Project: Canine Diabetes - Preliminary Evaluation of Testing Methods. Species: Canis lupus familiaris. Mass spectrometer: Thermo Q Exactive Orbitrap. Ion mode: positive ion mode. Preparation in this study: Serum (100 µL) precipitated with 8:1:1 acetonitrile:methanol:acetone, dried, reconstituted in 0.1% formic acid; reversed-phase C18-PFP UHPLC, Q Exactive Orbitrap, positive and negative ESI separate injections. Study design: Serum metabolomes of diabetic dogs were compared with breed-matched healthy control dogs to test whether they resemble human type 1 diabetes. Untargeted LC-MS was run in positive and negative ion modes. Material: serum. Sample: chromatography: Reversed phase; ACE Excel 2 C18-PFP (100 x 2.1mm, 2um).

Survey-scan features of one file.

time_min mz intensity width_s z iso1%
2.63 146.117 2.5e5 5 - -
2.64 294.154 2.5e5 6 1 14
2.68 226.083 4.1e5 4 1 8
2.69 203.007 3.6e5 4 - -
2.75 245.076 1.8e5 4 - -
2.75 113.034 4.5e5 4 1 5
2.81 280.090 1.7e5 4 - -
2.82 126.066 1.1e6 4 1 6
2.84 121.040 6.4e5 4 1 6
2.85 202.107 7.5e5 5 1 10
2.86 251.074 1.8e5 4 - -
2.87 233.113 2.3e5 4 - -
2.94 294.154 4.5e5 5 1 16
2.94 145.049 1.7e5 92 - -
2.97 116.107 6.3e5 6 1 7
3.01 151.039 6.2e5 4 1 9
3.01 188.128 7.4e5 6 1 10
3.10 185.092 5.4e5 5 1 10
3.10 156.065 1.9e5 5 - -
3.10 143.081 1.9e5 5 - -
3.14 128.019 4.7e5 278 - -
3.15 99.003 3.0e5 48 - -
3.16 153.052 5.7e5 7 - -
3.16 214.118 2.7e5 5 1 8
3.24 171.149 2.7e5 22 1 12
3.32 82.026 1.9e5 183 - -
3.33 275.109 6.7e5 3 1 15
3.33 266.033 5.7e5 5 1 11
3.33 119.049 5.0e5 4 1 7
3.33 210.083 3.1e5 3 - -
3.33 363.154 2.5e5 3 1 22
3.34 142.095 3.6e5 4 - -
3.34 123.044 1.3e6 5 1 8
3.34 83.060 9.5e5 7 1 6
3.34 107.049 2.8e5 5 - -
3.34 220.037 2.4e5 3 - -
3.35 171.074 5.9e5 4 - -
3.35 147.044 5.1e5 4 - -
3.35 88.076 2.7e5 258 - -
3.36 97.028 2.3e5 168 - -
3.40 146.117 2.3e5 5 - -
3.41 146.081 2.1e5 9 - -
3.48 156.042 1.7e5 96 - -
3.55 186.112 2.2e5 5 - -
3.59 282.119 5.0e5 5 - -
3.61 105.003 2.4e5 74 - -
3.63 122.528 1.9e5 5 - -
3.64 147.065 2.8e5 5 1 7
3.64 169.047 3.1e5 5 - -
3.70 164.074 1.1e6 5 1 7
3.75 204.134 1.3e6 6 1 8
3.78 221.092 3.5e5 5 1 14
3.93 204.134 3.2e5 6 1 9
3.97 235.118 2.3e5 5 1 12
3.99 176.074 3.2e5 6 1 10
4.02 148.097 1.9e5 6 - -
4.02 141.052 3.1e5 5 - -
4.05 134.987 2.5e5 201 - -
4.16 129.054 2.0e5 26 - -
4.17 172.096 2.8e5 7 - -
4.19 99.044 6.1e5 237 - -
4.21 264.968 2.7e5 13 - -
4.22 151.096 3.7e5 6 - -
4.22 173.078 8.6e5 6 1 7
4.22 287.984 2.0e5 13 - -
4.23 155.081 3.2e5 7 - -
4.30 121.072 1.7e5 75 - -
4.36 203.138 2.1e5 6 - -
4.38 129.054 1.8e5 2 - -
4.42 129.054 1.8e5 4 - -
4.45 129.054 1.7e5 2 - -
4.48 136.953 1.0e6 248 - -
4.48 164.948 2.2e5 188 - -
4.49 129.054 1.7e5 3 - -
4.53 125.002 2.5e5 189 - -
4.66 106.992 2.0e5 191 - -
4.67 126.998 4.4e5 189 - -
4.68 130.965 9.0e5 198 - -
4.70 226.104 5.7e5 8 1 9
4.71 166.986 3.3e5 178 - -
4.71 118.943 1.1e6 273 - -
4.72 144.961 1.8e5 188 - -
4.75 129.055 2.7e5 20 - -
4.84 116.966 6.9e5 199 - -
4.86 152.997 2.3e5 187 - -
4.94 100.076 2.1e5 33 - -
5.01 98.984 3.3e5 221 - -
5.08 161.969 2.1e5 196 - -
5.11 105.003 2.9e5 116 - -
5.17 83.022 4.4e5 133 - -
5.32 120.981 1.4e6 188 1 1
5.37 99.003 3.4e5 138 - -
5.60 129.055 2.2e5 14 - -
5.60 152.070 4.3e5 7 - -
5.61 291.089 2.0e5 6 - -
5.61 270.119 2.2e5 6 1 13
5.65 140.068 1.3e6 59 - -
5.71 226.154 1.8e5 4 - -
5.72 199.107 3.7e5 5 - -
5.73 129.044 2.4e5 6 - -
5.73 120.039 2.0e5 5 - -
5.74 117.536 1.8e5 6 - -
5.75 129.053 1.7e5 8 - -
5.77 122.019 5.1e5 223 - -
5.77 148.018 1.8e5 224 - -
5.82 150.014 5.7e5 86 1 4
5.82 120.024 3.4e5 241 - -
5.82 222.079 2.5e5 5 1 10
5.84 247.128 5.8e5 5 1 12
5.85 248.149 2.0e5 3 1 14
5.87 130.008 2.9e5 83 - -
5.87 180.989 2.0e5 56 - -
5.88 431.387 8.7e5 7 1 28
5.88 140.143 3.4e5 5 - -
5.88 157.170 7.0e5 5 1 11
5.89 128.641 2.0e5 4 - -
5.89 133.144 5.3e5 4 - -
5.90 183.988 1.7e5 39 - -
5.93 203.022 1.8e5 5 1 17
5.94 129.044 8.2e5 5 - -
5.94 120.039 2.7e5 5 - -
5.94 227.138 2.4e5 4 1 12
5.95 178.053 2.2e5 4 - -
5.95 140.045 5.9e5 3 1 5
5.96 272.087 5.5e5 3 - -
5.96 230.139 2.3e5 4 1 12
5.97 189.123 2.9e5 3 1 9
6.04 146.150 3.4e5 1 3 30
6.07 332.248 4.4e5 3 2 52
6.07 307.043 2.2e5 4 - -
6.08 353.039 3.9e5 3 1 15
6.08 408.148 3.5e5 3 - -
6.08 195.047 3.0e5 3 - -
6.08 215.138 1.7e5 2 - -
6.08 138.043 1.0e6 2 1 3
6.08 163.026 7.7e5 3 - -
6.08 314.145 4.9e5 3 1 12
6.08 308.574 4.7e5 2 2 31
6.08 133.049 4.6e5 3 - -
6.08 154.021 3.1e5 2 2 14
6.08 422.101 2.9e5 2 2 50
6.08 257.045 2.7e5 3 - -
6.08 288.061 2.2e5 2 2 35
6.08 271.103 2.1e5 3 - -
6.08 204.053 2.0e5 2 2 28
6.08 328.124 7.7e5 2 1 14
6.09 100.033 4.9e5 133 - -
6.10 248.149 5.8e5 2 1 12
6.10 101.528 1.9e5 83 - -
6.12 99.014 1.8e5 13 - -
6.12 94.045 3.1e5 15 - -
6.12 91.024 1.9e5 36 - -
6.13 262.128 2.5e5 2 1 14
6.14 122.547 4.1e5 5 - -
6.15 82.537 5.4e5 27 - -
6.15 92.522 4.1e5 36 - -
6.17 230.138 4.1e5 3 1 13
6.17 171.112 2.2e5 4 - -
6.19 124.087 1.7e5 11 - -
6.19 241.154 1.1e6 5 1 13
6.19 279.100 6.0e5 3 1 12
6.20 89.507 4.1e5 11 - -
6.20 70.013 1.0e6 87 - -
6.21 156.138 3.7e5 3 - -
6.21 172.956 2.3e5 91 - -
6.21 89.507 5.1e5 1 - -
6.21 195.087 1.8e5 307 - -
6.22 322.054 3.8e5 2 - -
6.22 91.053 5.2e5 3 - -
6.22 589.172 4.3e5 2 - -
6.22 102.128 6.6e5 11 - -
6.22 79.054 2.9e5 3 - -
6.22 190.085 2.3e5 3 - -
6.22 155.080 1.9e5 3 - -
6.23 171.102 1.3e6 3 - -
6.23 107.049 8.0e5 3 1 6
6.23 369.110 2.3e5 2 - -
6.23 90.055 5.7e5 47 - -
6.23 121.077 1.8e5 4 - -
6.23 118.065 1.8e5 1 - -
6.23 77.038 6.6e5 3 - -
6.23 250.038 8.6e5 4 1 15
6.23 89.507 4.6e5 1 - -
6.23 104.062 3.3e5 2 - -
6.23 210.050 3.0e5 3 - -
6.23 174.110 2.0e5 3 - -
6.23 148.075 1.9e5 3 - -
6.24 266.010 1.8e5 1 - -
6.24 150.063 3.3e5 3 - -
6.24 166.309 2.9e5 3 - -
6.24 100.510 1.8e5 83 - -
6.25 131.081 3.2e5 24 - -
6.25 167.032 1.9e5 3 - -
6.25 132.003 3.4e5 109 - -
6.25 158.003 6.1e5 88 - -
6.25 162.998 6.0e5 112 - -
6.25 84.064 4.3e5 6 - -
6.26 118.123 5.4e5 5 1 9
6.26 89.507 5.2e5 2 - -
6.26 190.993 1.7e5 102 - -
6.27 82.537 5.8e5 85 - -
6.29 132.020 1.8e5 2 - -
6.30 271.092 3.1e5 2 1 10
6.33 186.956 3.1e5 115 - -
6.33 158.961 1.3e6 112 - -
6.33 511.178 8.4e5 1 1 23
6.33 141.053 4.5e5 2 - -
6.33 302.097 3.7e5 2 1 12
6.33 395.153 3.6e5 3 1 21
6.33 186.051 2.6e5 2 - -
6.33 176.971 2.2e5 304 - -
6.34 533.159 9.0e5 2 1 22
6.34 141.042 2.5e5 2 - -
6.37 161.092 2.1e5 3 - -
6.37 195.065 2.8e5 2 1 12
6.40 216.122 7.0e5 2 1 11
6.40 89.507 4.8e5 8 - -
6.42 157.133 3.6e5 3 1 8
6.43 123.080 3.7e5 10 - -
6.44 146.117 5.8e5 3 1 8
6.45 219.133 1.8e5 3 - -
6.45 185.626 2.0e5 6 2 21
6.46 143.039 4.4e5 101 - -
6.47 180.101 8.2e5 2 1 11
6.47 136.076 5.6e5 3 1 8
6.47 115.039 1.7e5 4 - -
6.48 163.086 1.8e5 2 - -
6.49 202.143 9.6e5 2 1 11
6.50 254.160 3.1e5 2 1 11
6.50 140.107 1.9e5 9 - -
6.51 157.083 1.2e6 2 1 6
6.53 99.512 4.2e5 101 - -
6.53 247.128 2.3e5 2 1 14
6.55 99.014 2.5e5 21 - -
6.56 186.149 1.7e5 2 - -
6.58 267.077 2.2e5 2 1 11
6.58 245.095 1.9e5 2 - -
6.60 194.117 1.4e6 14 - -
6.60 287.073 1.2e6 2 1 10
6.60 282.118 5.1e5 2 1 10
6.60 310.149 2.7e5 2 1 14
6.60 193.049 2.2e5 2 - -
6.60 189.039 1.8e5 2 - -
6.61 144.102 2.2e5 5 - -
6.61 119.049 3.0e5 2 - -
6.61 150.049 3.0e5 2 2 12
6.61 170.562 2.4e5 2 2 27
6.61 242.099 2.1e5 2 - -
6.62 171.112 4.6e5 3 - -
6.62 99.080 2.6e5 3 - -
6.62 128.054 1.8e5 3 - -
6.62 180.063 2.7e5 8 - -
6.62 297.107 1.7e5 2 - -
6.62 139.544 1.7e5 5 - -
6.63 134.045 2.4e5 2 - -
6.64 240.180 1.1e6 2 1 11
6.64 212.149 5.0e5 2 1 9
6.65 219.711 1.3e6 8 2 27
6.65 221.091 3.1e5 2 1 11
6.66 262.164 2.3e5 2 - -
6.66 146.060 2.5e5 2 1 14
6.66 193.097 1.8e5 2 - -
6.66 211.107 1.7e5 2 - -
6.68 137.046 2.0e5 2 - -
6.69 89.507 6.9e5 17 - -
6.69 190.143 3.0e5 2 1 10
6.71 298.114 1.8e5 3 - -
6.72 305.085 5.3e5 2 1 14
6.72 283.103 3.7e5 2 1 12
6.72 151.061 3.6e5 2 - -
6.72 227.102 4.8e5 3 1 11
6.72 99.014 2.6e5 15 - -
6.72 367.149 2.1e5 2 1 19
6.74 146.081 3.5e5 3 1 8
6.74 100.076 2.3e5 7 - -
6.74 133.544 1.8e5 3 - -
6.75 170.081 2.5e5 2 - -
6.77 164.046 1.7e5 3 - -
6.79 189.123 3.9e5 2 1 11
6.79 237.086 1.0e6 2 1 15
6.79 144.081 2.0e5 5 - -
6.80 286.103 2.6e5 2 1 14
6.80 154.061 1.9e5 2 - -
6.81 138.091 8.6e5 2 1 9
6.81 180.159 2.4e5 2 - -
6.81 152.128 2.1e5 2 - -
6.82 231.170 6.3e5 2 1 12
6.84 353.196 3.2e5 2 1 26
6.84 82.022 3.3e5 31 - -
6.84 193.097 2.2e5 2 1 12
6.85 221.091 7.2e5 2 1 11
6.85 191.081 2.7e5 2 - -
6.87 122.096 2.4e5 6 - -
6.87 210.562 4.2e5 2 2 16
6.88 251.077 6.5e5 2 1 11
6.88 382.170 5.2e5 2 1 17
6.88 273.059 4.5e5 2 1 10
6.88 220.117 4.2e5 1 1 10
6.88 137.046 2.5e5 2 - -
6.88 210.112 2.4e5 9 1 12
6.90 111.044 4.2e5 2 1 7
6.91 129.055 4.0e5 3 - -
6.92 230.138 2.0e5 2 - -
6.93 207.087 3.2e5 5 1 11
6.93 229.069 3.0e5 2 - -
6.94 143.106 3.5e5 3 - -
6.94 183.099 3.2e5 2 1 7
6.94 247.128 2.0e5 2 - -
6.95 212.206 3.4e5 12 - -
6.95 231.133 4.1e5 2 1 11
6.96 189.102 1.1e6 2 1 12
6.96 141.807 2.0e5 10 - -
6.96 244.154 2.2e5 2 1 12
6.97 79.018 7.2e5 10 - -
6.97 311.123 2.8e5 2 1 17
6.99 160.097 3.8e5 3 1 9
6.99 178.122 4.3e5 10 1 14
7.00 231.170 2.7e5 2 1 12
7.00 178.573 2.5e5 2 2 19
7.01 208.519 2.6e5 2 2 18
7.01 263.084 2.2e5 2 1 14
7.01 337.058 3.3e5 2 1 16
7.01 143.016 2.5e5 2 - -
7.01 161.026 2.3e5 2 - -
7.01 134.044 2.2e5 2 - -
7.02 171.112 4.5e5 2 1 11
7.02 183.062 1.7e5 2 - -
7.03 312.129 4.3e5 2 1 15
7.04 134.036 6.4e5 2 - -
7.04 129.055 4.1e5 2 - -
7.04 111.044 3.0e5 2 - -
7.04 89.507 8.4e5 23 - -
7.04 122.528 1.9e5 2 - -
7.06 256.175 1.0e6 2 1 11
7.06 284.206 4.3e5 2 1 13
7.06 208.133 1.8e5 4 - -
7.07 136.073 2.2e5 2 - -
7.07 223.107 2.0e5 2 - -
7.07 210.076 7.1e5 2 1 11
7.07 165.541 1.8e5 2 - -
7.08 113.060 7.6e5 3 - -
7.08 337.058 3.0e5 2 1 15
7.08 143.016 2.7e5 2 - -
7.08 161.026 2.0e5 2 - -
7.08 126.039 3.1e5 2 - -
7.08 208.519 2.0e5 2 2 20
7.10 140.552 7.3e5 2 - -
7.10 142.086 6.7e5 2 1 9
7.10 182.079 2.4e5 4 - -
7.10 229.118 2.4e5 2 1 12
7.11 70.012 1.1e6 69 - -
7.11 217.154 1.9e5 2 - -
7.11 172.096 6.4e5 2 - -
7.11 244.154 4.5e5 4 1 13
7.12 194.078 5.9e5 2 - -
7.13 161.063 5.5e5 2 1 9
7.13 178.089 5.4e5 2 1 8
7.13 230.138 4.8e5 2 1 14
7.14 158.096 6.7e5 4 1 16
7.16 261.144 7.4e5 2 1 12
7.16 82.022 3.8e5 20 - -
7.16 184.096 1.8e5 2 - -
7.16 158.027 1.7e5 2 - -
7.17 255.133 3.5e5 2 1 14
7.17 275.109 2.0e5 2 - -
7.18 227.138 3.2e5 2 1 13
7.18 249.120 2.4e5 2 1 15
7.19 231.170 1.0e6 2 1 10
7.19 236.094 2.3e5 2 1 10
7.20 247.128 1.0e6 2 1 9
7.20 89.507 9.3e5 9 - -
7.20 79.018 5.7e5 13 - -
7.21 82.022 3.7e5 2 - -
7.22 99.014 2.7e5 47 - -
7.22 215.138 1.9e5 2 - -
7.23 203.091 2.2e5 2 1 10
7.23 181.083 4.0e5 2 1 8
7.23 256.117 3.8e5 2 1 16
7.24 227.138 1.8e5 2 - -
7.26 89.507 8.6e5 3 - -
7.26 196.096 6.6e5 2 1 11
7.26 192.068 1.1e6 2 1 8
7.26 156.538 2.6e5 2 2 14
7.26 144.065 2.1e5 2 - -
7.29 171.112 1.9e5 2 - -
7.30 244.154 7.4e5 2 1 13
7.30 82.022 3.9e5 10 - -
7.30 250.107 2.5e5 2 1 15
7.30 91.027 1.3e6 117 - -
7.31 91.524 1.7e5 82 - -
7.31 127.039 4.0e5 2 - -
7.31 100.029 2.8e5 83 - -
7.32 305.156 7.2e5 2 1 15
7.32 283.174 5.4e5 2 1 17
7.32 328.232 2.0e5 2 1 17
7.33 223.094 2.2e5 2 - -
7.34 192.138 5.8e5 4 1 12
7.35 92.522 5.3e5 81 - -
7.37 89.507 9.4e5 9 - -
7.37 225.109 1.9e5 15 - -
